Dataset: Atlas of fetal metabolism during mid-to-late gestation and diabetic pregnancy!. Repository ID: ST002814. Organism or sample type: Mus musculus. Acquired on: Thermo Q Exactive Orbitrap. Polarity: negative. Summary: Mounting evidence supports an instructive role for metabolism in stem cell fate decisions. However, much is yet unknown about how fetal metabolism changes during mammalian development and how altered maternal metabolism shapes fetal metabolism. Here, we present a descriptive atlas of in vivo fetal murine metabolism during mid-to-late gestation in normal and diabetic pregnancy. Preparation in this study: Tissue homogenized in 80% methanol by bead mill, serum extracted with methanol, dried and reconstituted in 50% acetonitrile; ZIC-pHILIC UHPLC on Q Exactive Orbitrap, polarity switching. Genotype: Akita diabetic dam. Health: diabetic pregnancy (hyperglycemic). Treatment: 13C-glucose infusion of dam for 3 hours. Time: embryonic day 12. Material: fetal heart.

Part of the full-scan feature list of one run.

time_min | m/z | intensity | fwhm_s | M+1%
13.04 | 173.103 | 3.5e6 | 27 | 7
13.04 | 195.085 | 5.5e5 | 30 | 7
13.61 | 187.119 | 3.7e5 | 27 | 7
13.96 | 238.891 | 1.1e6 | 28 | -
13.96 | 260.873 | 2.5e5 | 24 | -
14.37 | 318.857 | 7.2e5 | 24 | -
15.00 | 94.992 | 2.7e5 | 41 | -
15.46 | 94.992 | 3.0e5 | 27 | -
15.91 | 166.053 | 1.4e6 | 461 | -
15.91 | 94.992 | 3.4e5 | 34 | -
17.21 | 94.992 | 4.1e5 | 106 | -
18.24 | 367.881 | 1.0e6 | 41 | -
18.24 | 824.723 | 6.7e5 | 34 | 9
18.24 | 718.759 | 5.6e5 | 34 | 9
18.24 | 665.776 | 4.2e5 | 34 | 9
18.24 | 930.687 | 3.7e5 | 34 | 11
18.24 | 559.812 | 3.2e5 | 34 | 9
18.24 | 685.771 | 3.1e5 | 30 | 19
18.24 | 579.808 | 3.1e5 | 34 | 11
18.35 | 122.982 | 2.5e5 | 20 | -
18.40 | 122.966 | 2.5e7 | 27 | 1
18.40 | 188.938 | 2.0e7 | 27 | 2
18.40 | 228.931 | 1.5e7 | 23 | 2
18.40 | 166.956 | 1.1e7 | 27 | 2
18.40 | 184.967 | 8.0e6 | 27 | 2
18.40 | 162.959 | 7.9e6 | 23 | 1
18.40 | 140.977 | 6.5e6 | 30 | 1
18.40 | 294.903 | 6.4e6 | 20 | 4
18.40 | 206.949 | 5.7e6 | 27 | 2
18.40 | 334.895 | 4.6e6 | 20 | 3
18.40 | 400.867 | 3.9e6 | 30 | 5
18.40 | 144.974 | 3.7e6 | 41 | 2
18.40 | 171.959 | 1.9e6 | 27 | 3
18.40 | 312.913 | 1.9e6 | 20 | 3
18.40 | 272.921 | 1.5e6 | 23 | 4
18.40 | 347.885 | 1.1e6 | 41 | 6
18.40 | 440.859 | 9.9e5 | 34 | 6
18.40 | 612.794 | 8.1e5 | 34 | -
18.40 | 145.982 | 7.6e5 | 27 | -
18.40 | 506.830 | 7.0e5 | 41 | 6
18.40 | 277.924 | 5.3e5 | 23 | -
18.40 | 96.987 | 5.2e5 | 27 | -
18.40 | 268.924 | 4.2e5 | 23 | -
18.40 | 100.000 | 3.8e5 | 30 | -
18.40 | 237.931 | 3.3e5 | 27 | -
18.40 | 546.823 | 2.9e5 | 41 | 8
18.40 | 378.885 | 2.6e5 | 23 | -
18.46 | 100.984 | 2.3e7 | 23 | 1
18.46 | 80.010 | 7.7e5 | 34 | -
18.46 | 484.849 | 2.5e5 | 30 | -
18.63 | 350.869 | 4.9e5 | 21 | -
18.63 | 408.854 | 3.0e5 | 13 | -
18.69 | 244.905 | 1.4e6 | 31 | 3
18.69 | 310.877 | 8.2e5 | 20 | 4
18.69 | 416.841 | 5.7e5 | 17 | -
18.69 | 288.895 | 2.5e5 | 27 | -
18.74 | 204.912 | 3.9e6 | 30 | 2
18.74 | 72.968 | 2.6e6 | 14 | -
18.74 | 160.948 | 2.4e6 | 10 | -
18.74 | 139.974 | 1.1e6 | 14 | -
18.74 | 95.984 | 6.3e5 | 14 | -
18.74 | 432.814 | 4.1e5 | 14 | -
18.74 | 366.843 | 3.0e5 | 24 | -
18.80 | 448.788 | 2.6e5 | 24 | -
18.86 | 154.914 | 2.3e6 | 14 | -
18.86 | 326.850 | 5.4e5 | 30 | 3
18.91 | 138.940 | 6.3e6 | 34 | 1
18.91 | 72.968 | 4.4e6 | 10 | -
18.91 | 182.930 | 3.8e6 | 31 | 2
18.91 | 200.941 | 1.5e6 | 34 | 3
18.91 | 260.879 | 1.4e6 | 27 | 2
18.91 | 156.951 | 9.1e5 | 34 | -
18.91 | 304.869 | 4.0e5 | 27 | -
18.97 | 220.886 | 5.1e6 | 27 | 2
18.97 | 139.974 | 1.9e6 | 27 | -
18.97 | 95.984 | 1.7e6 | 30 | -
18.97 | 276.853 | 9.9e5 | 24 | -
18.97 | 216.915 | 7.8e5 | 27 | 2
18.97 | 320.842 | 7.0e5 | 24 | 4
18.97 | 342.824 | 6.0e5 | 27 | 4
18.97 | 358.798 | 4.0e5 | 34 | -
18.97 | 282.887 | 3.6e5 | 27 | -
19.03 | 116.958 | 1.9e7 | 24 | 1
19.03 | 160.948 | 6.9e6 | 34 | 2
19.03 | 72.968 | 4.7e6 | 31 | -
19.03 | 198.904 | 4.5e6 | 27 | 2
19.03 | 236.860 | 3.0e6 | 27 | 2
19.03 | 154.914 | 3.0e6 | 17 | 1
19.03 | 260.905 | 5.3e5 | 27 | 3
19.03 | 336.816 | 5.1e5 | 27 | -
19.03 | 298.861 | 4.7e5 | 20 | -
19.03 | 172.925 | 2.5e5 | 27 | -
19.03 | 292.827 | 2.5e5 | 24 | -
19.08 | 74.966 | 3.4e5 | 34 | -
20.05 | 94.992 | 4.7e5 | 69 | -
21.21 | 94.992 | 5.4e5 | 90 | -
21.90 | 94.992 | 5.5e5 | 21 | -
21.96 | 116.927 | 3.8e5 | 90 | -
22.19 | 94.992 | 5.4e5 | 28 | -
22.87 | 283.263 | 1.6e6 | 26 | 19
23.32 | 128.995 | 3.1e5 | 476 | -
23.38 | 135.944 | 7.0e5 | 31 | -
23.91 | 135.944 | 8.6e5 | 43 | 3
25.42 | 94.979 | 4.9e5 | 14 | -
25.71 | 94.979 | 4.7e5 | 14 | -
25.89 | 94.979 | 4.6e5 | 25 | -
26.30 | 94.979 | 4.4e5 | 69 | -
